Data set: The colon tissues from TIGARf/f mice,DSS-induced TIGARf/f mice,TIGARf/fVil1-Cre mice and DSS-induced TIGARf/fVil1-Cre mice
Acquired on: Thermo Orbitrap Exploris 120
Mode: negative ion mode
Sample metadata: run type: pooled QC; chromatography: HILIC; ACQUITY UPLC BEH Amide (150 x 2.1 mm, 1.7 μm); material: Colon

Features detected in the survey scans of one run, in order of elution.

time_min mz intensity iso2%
1.90 160.0374 9.0e4 -
1.90 161.0217 6.2e4 -
1.90 159.0424 4.2e4 -
1.90 250.9758 3.9e4 -
1.90 323.2225 3.4e4 -
1.90 189.0405 2.6e4 -
1.90 216.0827 2.6e4 -
1.91 163.0261 2.6e4 -
1.92 272.2597 4.0e4 -
1.92 229.1811 3.1e4 -
1.92 160.9914 2.3e4 -
1.93 218.9635 3.4e4 -
1.93 319.9533 2.2e4 -
1.94 221.8008 3.0e4 -
1.94 225.7961 2.3e4 -
1.96 161.0455 6.5e4 -
1.96 169.9753 4.7e4 -
1.96 379.2483 4.0e4 -
1.97 295.1528 3.4e4 -
1.98 263.9684 2.0e5 -
1.98 262.9707 1.8e5 -
1.98 183.0067 1.1e5 -
1.98 268.9644 9.1e4 -
1.98 264.9658 6.2e4 -
1.98 229.0205 6.1e4 -
1.98 163.0764 5.9e4 -
1.98 270.9613 5.1e4 -
1.98 246.9531 4.5e4 -
1.98 185.0037 3.9e4 -
1.98 272.9601 3.2e4 -
1.98 315.9893 2.7e4 -
1.98 297.1689 2.4e4 -
1.98 344.9733 2.4e4 -
1.98 239.9241 2.4e4 -
1.98 251.9489 2.3e4 -
1.98 190.0356 2.2e4 -
1.98 377.9663 2.1e4 -
1.98 345.9710 2.1e4 -
1.99 213.1496 1.7e5 -
1.99 257.0238 2.8e4 -
1.99 300.9617 2.8e4 -
1.99 165.9816 2.2e4 -
1.99 202.9406 2.2e4 -
2.00 245.0568 1.5e5 -
2.00 211.9195 1.1e5 -
2.00 206.0106 4.8e4 -
2.00 187.1340 4.3e4 -
2.00 217.0139 3.4e4 -
2.00 151.0513 2.9e4 -
2.00 331.0256 2.6e4 -
2.00 259.9208 2.4e4 -
2.00 239.9974 2.1e4 -
2.01 161.0027 7.2e4 -
2.01 225.9574 2.1e4 -
2.04 262.0565 2.3e4 -
2.04 358.9386 2.3e4 -
2.05 239.1653 9.9e4 -
2.05 176.9975 4.0e4 -
2.05 287.2229 3.2e4 -
2.05 243.1965 2.6e4 -
2.05 214.9239 2.2e4 -
2.05 186.1136 2.1e4 -
2.06 300.0095 4.1e4 -
2.06 207.9676 2.1e4 -
2.07 215.1653 1.3e5 -
2.07 389.2692 8.8e4 -
2.07 210.9311 6.7e4 -
2.07 398.9814 4.4e4 -
2.07 208.0286 4.0e4 -
2.07 177.9580 2.8e4 -
2.07 289.8964 2.7e4 -
2.07 238.9212 2.6e4 -
2.07 318.9743 2.5e4 -
2.07 279.9342 2.4e4 -
2.08 183.1027 5.3e4 -
2.08 303.0850 4.9e4 -
2.08 313.1294 3.3e4 -
2.08 256.1919 3.1e4 -
2.09 200.0466 6.9e4 -
2.09 259.8938 2.1e4 -
2.10 267.9129 2.6e4 -
2.11 298.0239 8.8e4 -
2.11 220.9600 4.3e4 -
2.12 268.9645 2.1e5 -
2.12 183.0066 1.7e5 -
2.12 270.9614 1.3e5 66
2.12 264.9657 1.0e5 -
2.12 284.9526 9.7e4 -
2.12 155.0615 9.3e4 -
2.12 246.9532 9.0e4 -
2.12 160.0373 8.9e4 -
2.12 345.9710 7.4e4 -
2.12 185.0036 6.8e4 -
2.12 175.0183 5.6e4 -
2.12 229.0327 5.6e4 -
2.12 241.9224 5.4e4 -
2.12 239.9241 5.3e4 -
2.12 244.9192 5.1e4 -
2.12 246.9173 4.8e4 -
2.12 266.9429 3.6e4 -
2.12 238.9272 3.6e4 -
2.12 248.9155 3.2e4 -
2.12 255.9681 3.1e4 -
2.12 286.9481 2.9e4 -
2.12 255.9448 2.8e4 -
2.12 175.9524 2.7e4 -
2.12 285.9500 2.6e4 -
2.12 178.0509 2.3e4 -
2.12 311.0237 2.2e4 -
2.12 394.9607 2.2e4 -
2.12 165.0409 2.1e4 -
2.12 229.0204 1.0e5 -
2.12 231.0641 8.3e4 -
2.12 164.9864 7.9e4 -
2.12 251.9491 7.2e4 -
2.12 222.0850 4.3e4 -
2.12 245.9552 3.9e4 -
2.12 253.9462 3.8e4 -
2.12 188.9859 3.2e4 -
2.12 374.9087 2.9e4 -
2.12 375.9951 2.1e4 -
2.13 201.9791 1.3e5 -
2.13 161.0357 1.0e5 -
2.13 341.1036 4.4e4 -
2.13 160.0409 4.4e4 -
2.13 213.8830 3.8e4 -
2.13 243.9438 3.0e4 -
2.13 334.0558 2.7e4 -
2.13 329.1758 2.3e4 -
2.13 307.0500 2.3e4 -
2.13 378.9828 2.2e4 -
2.14 189.0669 1.2e5 -
2.14 339.0876 7.0e4 -
2.14 240.9022 6.3e4 -
2.14 257.0779 5.6e4 -
2.14 208.9877 4.1e4 -
2.18 266.9154 1.1e5 -
2.18 220.9276 3.8e4 -
2.18 262.0833 2.8e4 -
2.18 347.9182 2.1e4 -
2.19 222.8742 2.6e5 -
2.19 199.9874 1.8e5 -
2.19 277.9653 1.5e5 -
2.19 301.8871 1.3e5 -
2.19 157.9763 9.3e4 -
2.19 283.9144 8.9e4 -
2.19 177.9347 8.2e4 -
2.19 243.8862 6.9e4 -
2.19 280.9404 6.4e4 -
2.19 303.8825 5.6e4 -
2.19 228.8667 3.8e4 -
2.19 264.9376 3.3e4 -
2.19 312.9361 3.3e4 -
2.19 297.0080 3.2e4 -
2.19 289.9312 3.1e4 -
2.19 267.9366 3.0e4 -
2.19 265.9120 2.8e4 -
2.19 251.8899 2.8e4 -
2.19 256.8954 2.7e4 -
2.19 245.8782 2.7e4 -
2.19 243.8781 2.4e4 -
2.19 172.8834 2.4e4 -
2.19 179.9314 2.4e4 -
2.19 164.8955 2.1e4 -
2.19 202.9632 2.1e4 -
2.20 309.9615 2.4e5 -
2.20 249.8920 1.8e5 -
2.20 308.9639 1.8e5 -
2.20 246.8948 1.6e5 -
2.20 253.0316 1.5e5 -
2.20 152.9114 1.3e5 -
2.20 219.8754 9.6e4 -
2.20 314.9577 9.4e4 -
2.20 296.9713 8.8e4 -
2.20 232.9546 8.4e4 -
2.20 278.9673 7.1e4 -
2.20 310.9577 6.5e4 -
2.20 243.9123 4.9e4 -
2.20 234.9517 4.5e4 -
2.20 206.9493 4.3e4 -
2.20 275.0139 4.0e4 -
2.20 346.9782 3.9e4 -
2.20 359.9678 3.6e4 -
2.20 340.9825 3.4e4 -
2.20 229.9501 3.3e4 -
2.20 277.0167 3.3e4 -
2.20 269.9589 2.9e4 -
2.20 173.0315 2.9e4 -
2.20 243.9204 2.8e4 -
2.20 307.0407 2.6e4 -
2.20 211.9715 2.1e4 -
2.21 224.8711 2.5e5 49
2.21 292.9757 2.4e5 61
2.21 227.9584 2.3e5 -
2.21 275.9603 1.6e5 -
2.21 168.9787 1.3e5 -
2.21 228.9566 1.1e5 -
2.21 288.9769 1.1e5 -
2.21 351.0116 1.0e5 -
2.21 339.9853 1.0e5 -
